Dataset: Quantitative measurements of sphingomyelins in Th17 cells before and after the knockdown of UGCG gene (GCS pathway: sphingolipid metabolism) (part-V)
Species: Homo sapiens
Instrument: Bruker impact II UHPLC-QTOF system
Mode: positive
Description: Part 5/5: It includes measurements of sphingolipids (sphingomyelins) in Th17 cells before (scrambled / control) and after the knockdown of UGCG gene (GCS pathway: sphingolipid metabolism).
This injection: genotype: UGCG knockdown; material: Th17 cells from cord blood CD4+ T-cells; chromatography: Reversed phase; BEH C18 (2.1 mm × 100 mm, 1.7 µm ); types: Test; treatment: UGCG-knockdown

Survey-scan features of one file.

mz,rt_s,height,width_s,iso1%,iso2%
785.648,403,5.8e3,7,56,-
758.218,406,4.1e5,4,71,58
803.112,406,1.7e4,4,81,110
746.565,407,8.7e4,5,48,13
759.633,407,2.5e4,5,47,14
768.546,407,9.0e3,5,50,18
631.570,408,5.2e3,4,46,-
720.549,409,9.6e3,4,42,12
429.237,411,6.4e3,150,-,-
473.317,412,8.9e4,4,33,49
573.213,412,9.7e3,4,32,37
571.215,412,8.0e3,4,33,-
581.244,412,6.4e3,4,33,85
698.250,414,2.0e4,4,-,-
699.251,414,1.5e4,4,68,33
565.562,415,1.1e4,4,39,9
587.544,415,6.7e3,5,48,13
633.482,416,7.7e3,4,45,20
617.507,416,5.6e3,4,40,12
748.616,417,1.4e4,4,45,17
649.475,417,1.1e4,5,38,17
628.547,417,5.8e3,5,47,14
761.648,418,6.5e3,6,54,18
726.403,418,1.8e4,4,48,50
767.429,418,1.7e4,5,49,66
647.455,418,1.6e4,4,48,-
817.303,418,1.1e4,4,48,106
730.570,418,8.8e3,5,57,20
591.490,418,5.2e3,4,37,-
750.402,419,5.6e5,4,49,53
709.376,419,8.7e4,4,46,52
809.272,419,1.1e4,4,51,47
807.274,419,9.1e3,4,48,-
773.648,419,9.1e3,5,54,16
607.446,420,1.3e4,5,49,17
816.643,420,5.4e3,5,54,15
832.236,424,2.8e5,4,81,67
879.129,424,2.9e4,4,63,44
877.130,424,2.6e4,4,80,-
790.627,424,6.0e3,5,54,20
813.679,426,9.7e4,5,52,15
835.661,426,6.5e3,5,46,16
787.664,430,8.4e4,5,51,15
772.269,431,1.8e4,4,70,64
703.524,435,2.3e4,6,43,18
579.531,435,8.7e3,5,44,17
635.497,435,6.5e3,8,49,14
729.539,435,1.8e4,8,43,22
682.594,435,1.2e4,6,50,13
677.508,436,1.8e4,4,41,17
656.578,436,1.1e4,4,42,14
708.609,436,9.1e3,9,45,14
755.554,436,7.0e3,9,57,22
687.549,436,6.0e3,6,51,21
713.565,436,5.2e3,8,46,15
906.253,439,7.9e4,4,86,74
593.595,439,7.4e3,4,47,-
615.576,439,5.5e3,4,48,13
951.147,439,1.1e4,4,82,108
695.534,439,9.0e3,4,43,19
789.678,440,1.0e4,6,46,13
801.680,441,1.7e4,6,55,20
630.613,445,5.9e3,4,47,15
781.570,445,5.8e3,4,51,24
846.288,446,6.5e3,4,86,72
815.695,451,6.4e4,6,53,15
757.570,452,3.9e4,7,50,21
783.585,452,1.3e4,7,52,18
731.554,452,8.8e4,6,47,17
980.269,452,1.4e4,4,96,88
710.625,453,6.3e4,6,48,13
715.580,453,3.0e4,6,47,15
736.641,453,2.5e4,6,51,14
741.596,453,1.3e4,6,56,15
762.656,453,7.6e3,6,51,17
755.520,453,6.6e3,5,50,59
607.562,453,1.1e4,4,43,9
647.554,453,5.8e3,5,49,-
663.528,454,5.8e3,7,40,19
705.539,454,5.6e4,4,45,16
684.609,454,4.3e4,4,44,12
689.565,454,1.8e4,4,49,12
369.259,458,1.8e4,132,-,-
383.328,460,6.1e3,6,29,-
737.547,461,7.5e3,4,44,22
699.591,461,5.3e3,4,52,19
385.233,464,1.1e4,137,-,-
785.601,466,3.5e4,5,53,20
769.627,466,9.8e3,6,52,17
764.672,467,2.2e4,6,54,16
632.630,467,6.5e3,4,47,-
347.278,468,2.0e4,445,-,-
759.586,468,1.1e5,4,50,19
738.656,468,9.2e4,4,48,13
743.612,468,4.0e4,4,51,13
286.218,468,1.8e4,515,-,-
783.552,468,9.7e3,4,49,53
811.616,468,6.6e3,7,58,24
346.275,470,8.0e4,521,-,-
925.606,470,1.5e4,4,65,64
863.686,470,6.6e3,4,65,27
733.570,470,8.1e4,4,55,21
712.641,470,7.2e4,4,46,13
717.596,470,2.7e4,4,46,14
348.274,475,5.6e3,510,-,-
691.560,476,6.0e3,4,48,18
304.228,477,1.6e4,328,-,-
368.256,477,7.1e4,145,-,-
384.230,477,4.1e4,137,-,-
386.229,479,5.9e3,134,-,-
813.633,481,1.6e4,7,55,21
839.648,482,6.0e3,9,54,27
792.703,482,1.1e4,7,52,19
787.617,483,4.2e4,5,52,22
766.688,483,3.0e4,5,54,15
771.643,483,1.2e4,5,51,18
408.196,484,1.7e4,177,28,51
761.601,485,4.6e4,4,52,22
740.672,485,3.6e4,4,48,15
745.628,485,1.2e4,4,51,14
919.707,491,1.0e4,5,61,28
703.617,491,9.0e3,4,48,14
719.591,491,1.9e4,4,48,18
425.396,491,6.7e3,4,32,-
898.778,491,6.6e3,6,64,25
893.694,493,7.1e3,6,69,27
867.679,494,1.3e4,7,59,24
846.750,494,9.2e3,7,62,22
841.663,495,3.0e4,7,55,24
820.734,495,2.2e4,7,58,19
825.690,495,7.8e3,7,55,19
799.674,496,1.2e4,5,51,-
815.648,496,4.1e4,6,55,22
794.719,496,3.1e4,5,54,16
768.703,498,2.4e4,4,52,16
773.658,498,8.3e3,4,53,18
789.633,499,3.1e4,4,51,22
829.664,503,7.8e3,7,54,25
855.679,503,5.5e3,7,59,-
921.725,504,1.7e4,5,66,29
900.796,504,1.2e4,5,61,24
808.734,505,5.7e3,7,55,-
803.648,506,7.9e3,7,45,19
782.719,506,5.9e3,7,52,15
895.709,507,2.1e4,6,60,26
874.781,507,1.5e4,6,64,21
869.694,508,3.8e4,7,58,25
853.721,508,9.8e3,7,57,20
848.765,509,3.2e4,6,63,19
843.679,511,5.9e4,5,54,22
822.750,511,5.2e4,5,60,17
827.705,511,1.6e4,5,55,18
867.644,511,5.7e3,5,48,-
801.689,513,1.3e4,4,53,15
817.664,514,4.4e4,4,52,21
796.735,514,4.1e4,4,54,18
254.906,515,6.2e3,425,-,-
857.694,518,6.7e3,8,63,24
252.908,518,6.4e3,433,-,-
836.766,519,5.7e3,7,61,-
923.740,520,3.3e4,5,64,28
902.811,520,3.2e4,5,62,21
907.766,520,9.7e3,5,64,22
831.679,521,8.6e3,8,66,25
810.750,521,8.1e3,7,65,20
897.725,523,3.8e4,5,59,26
876.796,523,3.6e4,6,62,20
881.751,523,1.1e4,5,56,21
850.781,526,5.6e4,5,56,18
871.710,526,5.6e4,5,60,25
855.736,526,1.5e4,5,55,18
824.765,529,5.5e4,4,59,16
845.695,529,5.4e4,5,58,24
829.721,529,1.6e4,4,58,17
452.242,537,1.1e4,410,-,-
838.781,538,5.2e3,8,57,19
909.782,539,1.7e4,4,64,22
369.349,539,6.1e4,5,30,6
904.827,539,5.7e4,4,61,20
925.756,539,5.0e4,5,59,27
450.244,539,2.2e4,410,-,-
663.544,539,1.3e4,5,48,17
647.570,540,5.9e3,5,49,12
878.812,543,2.1e4,5,61,23
883.767,543,7.0e3,5,58,22
899.741,543,2.3e4,5,62,27
873.726,547,2.8e4,5,60,24
852.797,548,2.5e4,5,59,20
857.752,548,7.8e3,5,58,19
831.715,558,7.9e3,5,59,26
537.521,558,5.9e3,5,40,11
927.771,562,1.3e4,5,64,26
906.842,562,1.2e4,5,63,21
451.246,564,6.6e3,411,-,-
880.827,567,8.0e3,5,63,22
901.756,568,1.0e4,5,62,26
305.033,799,5.7e3,488,-,-
235.912,827,1.6e4,429,-,-
233.913,867,1.7e4,427,-,-
329.267,904,5.2e4,428,-,-
330.265,906,1.1e4,425,-,-
328.265,907,2.1e5,427,-,-
256.298,908,1.4e4,534,-,-
426.278,909,3.1e4,379,28,14
242.924,909,7.1e3,3,-,-
362.924,909,6.1e3,3,-,-
226.950,909,2.2e4,3,-,-
311.887,909,9.7e3,2,20,38
379.874,909,8.5e3,2,17,43
243.900,909,6.3e3,2,-,-
447.861,909,6.1e3,2,20,52
760.579,909,6.0e3,2,53,-
257.915,909,5.8e3,2,-,-
732.549,909,5.8e3,3,-,-
410.304,910,4.1e4,397,31,-
233.913,916,5.4e3,4,6,75
252.907,920,2.2e4,7,7,91
231.890,920,1.2e4,8,-,-
239.887,921,6.6e3,8,5,92
229.892,921,1.2e4,8,-,-
